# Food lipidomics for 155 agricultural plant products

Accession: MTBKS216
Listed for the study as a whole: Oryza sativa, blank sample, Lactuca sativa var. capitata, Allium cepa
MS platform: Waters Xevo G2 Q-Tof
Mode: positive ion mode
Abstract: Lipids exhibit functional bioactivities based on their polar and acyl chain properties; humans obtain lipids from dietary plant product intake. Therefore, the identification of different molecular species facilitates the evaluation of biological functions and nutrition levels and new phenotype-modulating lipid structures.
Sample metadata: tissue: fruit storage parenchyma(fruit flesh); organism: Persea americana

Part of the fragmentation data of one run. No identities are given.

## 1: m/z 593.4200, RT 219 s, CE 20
| MZ | I(rel) (%) |
| --- | --- |
| 157.0887 | 13 |
| 163.0436 | 11 |
| 163.0619 | 11 |
| 165.0553 | 50 |
| 189.0998 | 18 |
| 195.0701 | 15 |
| 219.0737 | 12 |
| 229.1090 | 14 |
| 235.0826 | 33 |
| 257.1367 | 67 |
| 257.1551 | 100 |
| 285.1594 | 21 |
| 317.1781 | 71 |
| 347.2504 | 26 |
| 348.2590 | 18 |
| 360.2298 | 11 |
| 533.4264 | 11 |
| 534.4105 | 11 |

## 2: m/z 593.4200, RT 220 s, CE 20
| MZ | I(rel) (%) |
| --- | --- |
| 133.1031 | 19 |
| 141.0471 | 19 |
| 153.0504 | 24 |
| 163.0405 | 20 |
| 165.0522 | 24 |
| 189.0905 | 27 |
| 225.0883 | 24 |
| 238.1065 | 26 |
| 242.1210 | 42 |
| 244.1058 | 21 |
| 257.1364 | 61 |
| 257.1541 | 100 |
| 285.1536 | 55 |
| 317.1748 | 28 |
| 318.1546 | 40 |
| 341.0237 | 18 |
| 347.2536 | 35 |
| 409.2808 | 29 |

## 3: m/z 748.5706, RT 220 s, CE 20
| MZ | I(rel) (%) |
| --- | --- |
| 109.1052 | 6 |
| 113.0573 | 16 |
| 113.0651 | 5 |
| 121.1000 | 7 |
| 133.1020 | 6 |
| 133.1117 | 5 |
| 143.0869 | 6 |
| 145.0988 | 4 |
| 149.1308 | 4 |
| 197.1492 | 7 |
| 215.1363 | 12 |
| 217.1919 | 7 |
| 258.2250 | 6 |
| 301.2410 | 12 |
| 303.2755 | 5 |
| 319.2637 | 9 |
| 321.2798 | 100 |
| 322.2793 | 16 |

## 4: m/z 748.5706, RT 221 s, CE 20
| MZ | I(rel) (%) |
| --- | --- |
| 113.0634 | 17 |
| 123.1185 | 5 |
| 133.1075 | 5 |
| 135.1127 | 5 |
| 145.0968 | 7 |
| 161.1308 | 7 |
| 167.1055 | 6 |
| 191.1535 | 7 |
| 217.1858 | 5 |
| 233.1538 | 8 |
| 235.1588 | 14 |
| 245.2268 | 7 |
| 259.2200 | 9 |
| 321.2591 | 37 |
| 321.2769 | 100 |
| 322.2651 | 10 |
| 322.2797 | 13 |
| 496.3604 | 9 |

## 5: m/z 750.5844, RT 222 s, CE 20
| MZ | I(rel) (%) |
| --- | --- |
| 109.1001 | 3 |
| 113.0633 | 8 |
| 119.0874 | 3 |
| 133.1034 | 3 |
| 135.1191 | 4 |
| 137.1337 | 4 |
| 149.1291 | 3 |
| 163.1510 | 3 |
| 195.1443 | 5 |
| 301.2449 | 7 |
| 302.2578 | 3 |
| 303.2715 | 7 |
| 304.2664 | 4 |
| 317.2475 | 3 |
| 321.2443 | 4 |
| 321.2782 | 100 |
| 322.2812 | 33 |
| 323.2805 | 5 |

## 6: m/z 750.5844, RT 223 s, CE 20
| MZ | I(rel) (%) |
| --- | --- |
| 105.0711 | 2 |
| 113.0595 | 8 |
| 121.1022 | 4 |
| 123.1164 | 3 |
| 125.1135 | 3 |
| 133.1022 | 5 |
| 135.1183 | 2 |
| 161.1326 | 2 |
| 195.1393 | 6 |
| 235.1679 | 3 |
| 285.2585 | 2 |
| 301.2489 | 7 |
| 303.2669 | 2 |
| 303.2797 | 2 |
| 316.0055 | 2 |
| 317.2423 | 3 |
| 321.2784 | 100 |
| 322.2824 | 27 |

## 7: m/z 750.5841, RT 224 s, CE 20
| MZ | I(rel) (%) |
| --- | --- |
| 107.0870 | 3 |
| 109.1012 | 6 |
| 113.0606 | 4 |
| 113.0782 | 5 |
| 119.0871 | 3 |
| 121.1018 | 3 |
| 135.1219 | 9 |
| 145.1018 | 4 |
| 149.1335 | 3 |
| 159.1184 | 3 |
| 195.1386 | 8 |
| 195.1478 | 3 |
| 235.1660 | 4 |
| 303.2680 | 5 |
| 318.2464 | 5 |
| 321.2799 | 100 |
| 322.2826 | 29 |
| 323.2740 | 8 |

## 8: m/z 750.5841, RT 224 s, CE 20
| MZ | I(rel) (%) |
| --- | --- |
| 109.1011 | 3 |
| 113.0604 | 3 |
| 121.0643 | 2 |
| 121.1017 | 3 |
| 133.1030 | 3 |
| 135.1196 | 5 |
| 145.1024 | 3 |
| 147.1059 | 4 |
| 195.1356 | 10 |
| 195.1451 | 2 |
| 285.2587 | 4 |
| 301.2446 | 2 |
| 303.2588 | 4 |
| 303.2742 | 10 |
| 317.2528 | 6 |
| 321.2148 | 4 |
| 321.2772 | 100 |
| 322.2809 | 26 |

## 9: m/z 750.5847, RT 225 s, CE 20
| MZ | I(rel) (%) |
| --- | --- |
| 107.0842 | 4 |
| 113.0639 | 2 |
| 119.0839 | 2 |
| 121.0988 | 6 |
| 133.1050 | 3 |
| 135.1173 | 3 |
| 147.1224 | 2 |
| 149.1353 | 2 |
| 195.1297 | 3 |
| 195.1391 | 10 |
| 301.2524 | 2 |
| 301.8063 | 8 |
| 302.2607 | 2 |
| 303.2651 | 4 |
| 321.2778 | 100 |
| 322.2783 | 18 |
| 322.2905 | 8 |
| 323.2758 | 6 |

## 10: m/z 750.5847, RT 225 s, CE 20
| MZ | I(rel) (%) |
| --- | --- |
| 107.0875 | 3 |
| 109.0991 | 4 |
| 113.0620 | 3 |
| 121.1029 | 3 |
| 123.1125 | 2 |
| 133.0898 | 2 |
| 135.1203 | 2 |
| 145.0943 | 2 |
| 195.1246 | 2 |
| 195.1389 | 10 |
| 286.2422 | 3 |
| 301.2601 | 3 |
| 303.2680 | 5 |
| 317.2448 | 3 |
| 321.2390 | 2 |
| 321.2780 | 100 |
| 322.2816 | 22 |
| 323.2879 | 3 |

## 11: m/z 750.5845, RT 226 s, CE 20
| MZ | I(rel) (%) |
| --- | --- |
| 109.1066 | 2 |
| 113.0564 | 2 |
| 119.0942 | 3 |
| 121.0985 | 4 |
| 133.0945 | 5 |
| 135.1188 | 4 |
| 145.1045 | 4 |
| 149.1365 | 2 |
| 177.1638 | 2 |
| 195.1372 | 9 |
| 235.1682 | 3 |
| 285.2498 | 3 |
| 303.2651 | 3 |
| 321.2480 | 3 |
| 321.2787 | 100 |
| 322.2632 | 3 |
| 322.2858 | 23 |
| 323.2842 | 4 |

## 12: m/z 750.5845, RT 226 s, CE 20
| MZ | I(rel) (%) |
| --- | --- |
| 107.0844 | 5 |
| 110.1048 | 3 |
| 111.0697 | 5 |
| 113.0578 | 7 |
| 121.1010 | 6 |
| 123.1185 | 3 |
| 133.1020 | 4 |
| 135.1205 | 3 |
| 163.1498 | 3 |
| 195.1393 | 13 |
| 207.1696 | 6 |
| 235.1669 | 4 |
| 303.2664 | 5 |
| 304.2654 | 3 |
| 321.2311 | 4 |
| 321.2766 | 100 |
| 322.2818 | 29 |
| 563.4766 | 3 |

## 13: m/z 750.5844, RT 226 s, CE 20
| MZ | I(rel) (%) |
| --- | --- |
| 107.0872 | 3 |
| 109.1007 | 3 |
| 113.0624 | 5 |
| 121.1012 | 4 |
| 123.1166 | 3 |
| 133.0982 | 3 |
| 163.1494 | 2 |
| 195.1333 | 6 |
| 196.1428 | 2 |
| 225.1741 | 4 |
| 235.1652 | 3 |
| 235.1816 | 3 |
| 303.2691 | 2 |
| 321.2772 | 100 |
| 322.2797 | 22 |
| 323.2857 | 2 |
| 569.2132 | 6 |
| 730.5585 | 3 |

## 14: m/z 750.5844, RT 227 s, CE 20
| MZ | I(rel) (%) |
| --- | --- |
| 113.0659 | 2 |
| 121.0646 | 2 |
| 121.1044 | 4 |
| 173.1325 | 2 |
| 195.1386 | 4 |
| 235.1624 | 2 |
| 301.2522 | 4 |
| 303.2628 | 4 |
| 317.2499 | 3 |
| 321.2458 | 4 |
| 321.2789 | 100 |
| 322.2816 | 23 |
| 323.2929 | 3 |

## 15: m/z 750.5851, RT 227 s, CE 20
| MZ | I(rel) (%) |
| --- | --- |
| 113.0599 | 4 |
| 121.1001 | 4 |
| 132.0785 | 3 |
| 133.1036 | 3 |
| 135.1151 | 7 |
| 147.1174 | 3 |
| 151.1099 | 3 |
| 151.1496 | 2 |
| 163.1452 | 2 |
| 195.1388 | 3 |
| 235.1621 | 8 |
| 235.1757 | 5 |
| 303.2595 | 8 |
| 316.1211 | 4 |
| 321.2788 | 100 |
| 322.2722 | 13 |
| 322.2851 | 26 |
| 323.2912 | 5 |

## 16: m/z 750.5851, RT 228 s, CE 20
| MZ | I(rel) (%) |
| --- | --- |
| 113.0604 | 3 |
| 121.1021 | 5 |
| 131.0843 | 4 |
| 133.1010 | 3 |
| 135.1201 | 2 |
| 147.1198 | 3 |
| 173.1325 | 3 |
| 175.1412 | 4 |
| 187.1496 | 3 |
| 195.1374 | 7 |
| 235.1710 | 5 |
| 301.2562 | 4 |
| 303.2656 | 3 |
| 315.2203 | 2 |
| 317.2528 | 6 |
| 321.2768 | 100 |
| 322.2784 | 16 |
| 323.2959 | 2 |

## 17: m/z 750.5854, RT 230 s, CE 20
| MZ | I(rel) (%) |
| --- | --- |
| 107.0855 | 3 |
| 109.1015 | 5 |
| 113.0614 | 5 |
| 119.0855 | 4 |
| 121.1026 | 7 |
| 122.0702 | 2 |
| 135.1179 | 4 |
| 161.1368 | 2 |
| 195.1363 | 7 |
| 195.1472 | 3 |
| 203.1638 | 4 |
| 285.2622 | 3 |
| 303.2653 | 7 |
| 303.2773 | 2 |
| 321.2779 | 100 |
| 322.2823 | 29 |
| 323.2941 | 2 |
| 379.2872 | 2 |

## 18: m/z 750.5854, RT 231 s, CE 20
| MZ | I(rel) (%) |
| --- | --- |
| 107.0865 | 3 |
| 113.0599 | 9 |
| 119.0847 | 3 |
| 121.1042 | 8 |
| 123.1198 | 3 |
| 131.0847 | 6 |
| 135.1158 | 4 |
| 147.1152 | 3 |
| 195.1377 | 12 |
| 201.1284 | 2 |
| 283.2426 | 3 |
| 285.2768 | 5 |
| 301.2567 | 3 |
| 303.2649 | 3 |
| 321.2801 | 100 |
| 322.2805 | 18 |
| 323.2772 | 3 |
| 324.2973 | 3 |

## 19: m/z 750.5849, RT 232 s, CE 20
| MZ | I(rel) (%) |
| --- | --- |
| 113.0616 | 11 |
| 119.0799 | 7 |
| 149.1365 | 4 |
| 159.1169 | 9 |
| 163.1409 | 5 |
| 163.1491 | 4 |
| 179.1414 | 4 |
| 193.1211 | 4 |
| 195.1357 | 6 |
| 235.1075 | 10 |
| 299.2426 | 5 |
| 300.2344 | 6 |
| 303.2697 | 8 |
| 321.2673 | 50 |
| 321.2802 | 100 |
| 322.2882 | 27 |
| 323.2820 | 4 |
| 323.2995 | 4 |

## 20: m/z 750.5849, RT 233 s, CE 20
| MZ | I(rel) (%) |
| --- | --- |
| 113.0510 | 9 |
| 113.0609 | 14 |
| 121.0945 | 11 |
| 133.1005 | 4 |
| 215.1749 | 7 |
| 219.2008 | 9 |
| 235.1708 | 7 |
| 285.2575 | 3 |
| 303.2737 | 4 |
| 321.1302 | 4 |
| 321.2397 | 4 |
| 321.2751 | 100 |
| 322.2204 | 4 |
| 322.2730 | 12 |
| 322.2905 | 19 |
| 323.2970 | 6 |
| 325.3083 | 3 |
| 576.4730 | 7 |

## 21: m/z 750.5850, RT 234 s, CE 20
| MZ | I(rel) (%) |
| --- | --- |
| 104.9453 | 6 |
| 105.0711 | 8 |
| 108.0874 | 6 |
| 113.0605 | 11 |
| 114.0635 | 6 |
| 124.0850 | 6 |
| 125.1410 | 8 |
| 145.1023 | 6 |
| 235.1610 | 9 |
| 277.2540 | 9 |
| 302.2614 | 13 |
| 303.2724 | 9 |
| 304.2682 | 6 |
| 317.2516 | 5 |
| 318.2529 | 7 |
| 321.2765 | 100 |
| 322.2866 | 26 |
| 323.2864 | 44 |

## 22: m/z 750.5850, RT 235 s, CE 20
| MZ | I(rel) (%) |
| --- | --- |
| 113.0618 | 7 |
| 125.1265 | 6 |
| 135.0753 | 15 |
| 173.1383 | 6 |
| 215.1762 | 5 |
| 235.1571 | 5 |
| 236.1644 | 8 |
| 301.2502 | 17 |
| 303.2751 | 12 |
| 321.2593 | 11 |
| 321.2827 | 100 |
| 322.2772 | 32 |
| 323.2932 | 48 |
| 396.0878 | 12 |
| 575.4751 | 20 |
| 577.4943 | 7 |
| 577.5265 | 6 |
| 734.5267 | 7 |

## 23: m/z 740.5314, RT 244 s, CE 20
| MZ | I(rel) (%) |
| --- | --- |
| 121.1020 | 2 |
| 123.1193 | 4 |
| 263.2406 | 2 |
| 306.2730 | 4 |
| 337.2721 | 2 |
| 551.4865 | 22 |
| 551.5078 | 39 |
| 552.4868 | 4 |
| 552.5093 | 13 |
| 599.4985 | 100 |
| 600.5045 | 38 |
| 601.5103 | 8 |
| 602.5270 | 3 |

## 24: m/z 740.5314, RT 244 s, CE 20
| MZ | I(rel) (%) |
| --- | --- |
| 109.1026 | 4 |
| 123.1155 | 2 |
| 263.2382 | 3 |
| 337.2713 | 2 |
| 551.4814 | 6 |
| 551.5021 | 15 |
| 552.5151 | 4 |
| 599.5024 | 100 |
| 600.5090 | 42 |
| 601.5093 | 11 |

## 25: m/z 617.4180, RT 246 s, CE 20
| MZ | I(rel) (%) |
| --- | --- |
| 109.0987 | 9 |
| 161.0583 | 10 |
| 163.0362 | 11 |
| 165.0608 | 11 |
| 175.0713 | 9 |
| 187.0717 | 9 |
| 189.0904 | 9 |
| 195.0627 | 9 |
| 219.0731 | 12 |
| 229.1590 | 14 |
| 235.0921 | 13 |
| 247.0958 | 11 |
| 257.1554 | 100 |
| 258.1661 | 12 |
| 267.1178 | 10 |
| 285.1601 | 13 |
| 286.1495 | 9 |
| 317.1784 | 30 |

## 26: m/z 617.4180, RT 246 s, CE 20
| MZ | I(rel) (%) |
| --- | --- |
| 109.1017 | 10 |
| 110.1085 | 5 |
| 135.0431 | 5 |
| 163.0469 | 7 |
| 165.0597 | 5 |
| 185.1001 | 5 |
| 195.0717 | 5 |
| 229.1221 | 6 |
| 229.1546 | 5 |
| 235.0939 | 6 |
| 239.1434 | 5 |
| 247.0966 | 5 |
| 257.0790 | 11 |
| 257.1562 | 100 |
| 258.1518 | 8 |
| 285.1467 | 20 |
| 317.1755 | 21 |
| 318.1791 | 5 |

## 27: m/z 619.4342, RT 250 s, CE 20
| MZ | I(rel) (%) |
| --- | --- |
| 121.1039 | 9 |
| 171.0748 | 19 |
| 175.0306 | 15 |
| 175.0794 | 13 |
| 177.0932 | 9 |
| 189.0691 | 27 |
| 235.1010 | 10 |
| 257.1518 | 76 |
| 285.1407 | 100 |
| 295.2446 | 11 |
| 313.2586 | 28 |
| 317.1791 | 42 |
| 324.1601 | 9 |
| 341.2435 | 14 |
| 435.2838 | 16 |
| 463.2678 | 10 |
| 559.3981 | 44 |
| 619.4421 | 11 |

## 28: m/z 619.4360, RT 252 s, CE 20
| MZ | I(rel) (%) |
| --- | --- |
| 126.1114 | 19 |
| 159.0567 | 20 |
| 163.0405 | 26 |
| 163.1144 | 14 |
| 164.0409 | 14 |
| 186.1188 | 30 |
| 205.0518 | 18 |
| 234.1985 | 33 |
| 257.1580 | 65 |
| 258.1518 | 28 |
| 285.1391 | 21 |
| 285.2548 | 19 |
| 313.2506 | 50 |
| 314.2540 | 49 |
| 317.1741 | 21 |
| 435.2836 | 20 |
| 435.3046 | 15 |
| 559.4103 | 100 |

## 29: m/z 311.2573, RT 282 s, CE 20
| MZ | I(rel) (%) |
| --- | --- |
| 107.0850 | 47 |
| 147.0835 | 37 |
| 157.1023 | 29 |
| 311.2555 | 100 |

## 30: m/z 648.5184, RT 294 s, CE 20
| MZ | I(rel) (%) |
| --- | --- |
| 109.1010 | 5 |
| 121.0889 | 8 |
| 135.1180 | 11 |
| 147.1117 | 7 |
| 173.1366 | 6 |
| 237.2336 | 5 |
| 261.2150 | 28 |
| 262.2271 | 8 |
| 317.2755 | 9 |
| 351.2452 | 13 |
| 353.2614 | 47 |
| 354.2730 | 9 |
| 377.2697 | 100 |
| 378.2626 | 14 |
| 379.2697 | 8 |
| 571.4749 | 14 |
| 571.5019 | 6 |
| 572.4897 | 5 |
